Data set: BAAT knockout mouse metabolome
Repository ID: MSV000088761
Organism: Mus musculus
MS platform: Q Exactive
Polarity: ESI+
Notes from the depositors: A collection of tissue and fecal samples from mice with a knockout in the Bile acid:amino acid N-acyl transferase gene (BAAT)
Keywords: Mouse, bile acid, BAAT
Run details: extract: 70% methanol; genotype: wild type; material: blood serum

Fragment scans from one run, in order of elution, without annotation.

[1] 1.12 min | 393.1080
{"msms": [[86.0963, 174], [113.9761, 60], [131.9866, 65], [160.0755, 999], [177.1022, 227], [177.1830, 57], [184.2388, 53], [193.9873, 298], [217.9869, 217], [227.0604, 79], [235.9985, 70], [262.0132, 223]]}

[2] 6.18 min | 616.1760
{"msms": [[482.1178, 22], [483.1262, 63], [497.1420, 158], [498.1493, 338], [557.1628, 503], [616.1757, 999]]}

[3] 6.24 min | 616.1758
{"msms": [[483.1268, 43], [497.1425, 117], [498.1488, 203], [557.1625, 479], [616.1755, 999]]}

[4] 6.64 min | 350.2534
{"msms": [[56.0498, 81], [77.0416, 197], [91.0623, 81], [95.0165, 52], [105.0729, 880], [107.0522, 118], [109.0313, 134], [123.0836, 63], [133.1042, 935], [135.0834, 149], [143.0885, 134], [171.1198, 999], [218.1565, 200], [350.2523, 334]]}

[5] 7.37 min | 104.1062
{"msms": [[56.0327, 43], [58.0653, 244], [60.0809, 127], [96.8977, 50], [104.1069, 999]]}

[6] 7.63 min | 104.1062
{"msms": [[53.2299, 31], [56.4362, 36], [58.0654, 191], [58.8861, 32], [60.0808, 131], [65.7493, 43], [93.1894, 42], [104.1069, 999]]}

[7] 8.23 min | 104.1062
{"msms": [[51.9417, 55], [58.0653, 142], [60.0809, 176], [78.0018, 59], [86.0961, 67], [90.0968, 60], [99.9472, 69], [104.1069, 999]]}

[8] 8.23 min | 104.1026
{"msms": [[58.0653, 999], [60.0809, 859], [86.0963, 324]]}
